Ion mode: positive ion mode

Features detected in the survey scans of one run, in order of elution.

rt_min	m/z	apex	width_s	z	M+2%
15.86	523.511	2.4e1	4	-	-
15.86	165.998	1.9e1	5	-	-
15.86	504.447	1.8e1	5	-	-
15.86	505.272	1.7e1	3	-	-
15.86	480.472	1.7e1	4	-	-
15.87	588.551	4.9e1	4	-	-
15.87	574.540	4.7e1	2	-	-
15.87	652.674	4.3e1	19	-	-
15.87	583.599	3.4e1	5	-	-
15.87	665.685	2.8e1	7	-	-
15.87	509.495	2.6e1	5	-	-
15.88	690.695	4.3e1	9	-	-
15.88	563.534	3.5e1	5	-	-
15.88	704.708	3.4e1	19	-	-
15.88	556.590	2.6e1	8	-	-
15.88	519.474	1.8e1	3	-	-
15.89	631.611	4.0e1	7	-	-
15.89	520.487	3.8e1	9	-	-
15.89	555.578	3.2e1	4	-	-
15.89	549.531	3.1e1	6	-	-
15.89	186.983	2.9e1	12	-	-
15.89	527.545	1.8e1	5	-	-
15.90	618.608	7.0e1	12	-	-
15.90	536.523	6.1e1	16	1	-
15.90	540.550	5.6e1	5	-	-
15.90	605.590	5.1e1	14	-	-
15.90	674.662	4.7e1	19	-	-
15.90	496.482	4.0e1	7	-	-
15.90	688.687	3.5e1	5	-	-
15.90	656.614	3.4e1	4	-	-
15.90	758.577	2.7e1	4	-	-
15.91	380.213	4.2e1	4	-	-
15.91	521.475	1.9e1	8	-	-
15.91	730.709	1.8e1	4	-	-
15.91	244.889	1.7e1	12	-	-
15.91	716.213	1.5e1	7	-	-
15.91	564.560	7.2e1	6	-	-
15.91	630.609	4.9e1	4	-	-
15.91	591.569	4.3e1	26	-	-
15.91	146.982	3.6e1	7	-	-
15.92	534.510	5.2e1	11	-	-
15.92	510.506	5.0e1	16	-	-
15.92	676.674	4.5e1	10	-	-
15.92	484.488	2.7e1	5	-	-
15.92	698.666	2.7e1	4	-	-
15.92	680.704	2.6e1	4	-	-
15.92	927.255	2.5e1	13	-	-
15.92	613.566	2.3e1	3	-	-
15.92	103.962	1.6e1	5	-	-
15.93	526.537	5.3e1	12	-	-
15.93	589.550	4.7e1	10	-	-
15.93	401.302	2.0e1	13	-	-
15.94	112.520	4.6e1	12	-	-
15.94	556.578	3.0e1	6	-	-
15.94	587.528	2.9e1	12	-	-
15.94	482.476	2.9e1	8	-	-
15.94	700.680	2.6e1	4	-	-
15.94	641.585	2.3e1	8	-	-
15.94	544.483	1.9e1	8	-	-
15.94	640.691	1.9e1	5	-	-
15.95	634.634	6.6e1	9	-	-
15.95	624.659	4.9e1	6	-	-
15.95	399.314	2.5e1	3	-	-
15.95	443.342	1.4e1	4	-	-
15.96	581.589	6.5e1	24	-	-
15.96	651.648	4.2e1	7	-	-
15.96	631.601	4.0e1	5	-	-
15.96	112.517	3.4e1	5	-	-
15.96	570.598	3.4e1	5	-	-
15.96	661.657	2.6e1	6	-	-
15.96	504.453	2.2e1	9	-	-
15.97	596.607	6.0e1	4	-	-
15.97	535.501	2.9e1	5	-	-
15.97	541.566	2.7e1	7	-	-
15.97	715.686	1.8e1	3	-	-
15.97	692.699	3.9e1	11	-	-
15.97	678.695	3.8e1	4	-	-
15.97	569.589	3.7e1	19	-	-
15.97	706.716	3.0e1	4	-	-
15.97	494.472	3.0e1	4	-	-
15.97	570.607	2.9e1	5	-	-
15.97	629.577	2.6e1	6	-	-
15.98	550.546	7.4e1	8	-	-
15.98	636.644	6.7e1	8	-	-
15.98	672.646	4.1e1	9	-	-
15.98	615.578	3.5e1	4	-	-
15.98	563.535	3.4e1	3	-	-
15.98	586.538	3.1e1	4	-	-
15.98	339.348	2.5e1	3	-	-
15.98	712.689	1.8e1	5	-	-
15.98	429.318	1.7e1	5	-	-
15.99	646.638	5.9e1	6	-	-
15.99	588.558	5.0e1	11	-	-
15.99	688.680	4.6e1	5	-	-
15.99	628.583	3.9e1	3	-	-
15.99	572.523	3.6e1	5	-	-
15.99	549.516	3.5e1	5	-	-
15.99	686.658	3.2e1	7	-	-
15.99	570.491	2.9e1	3	-	-
15.99	145.959	2.5e1	6	-	-
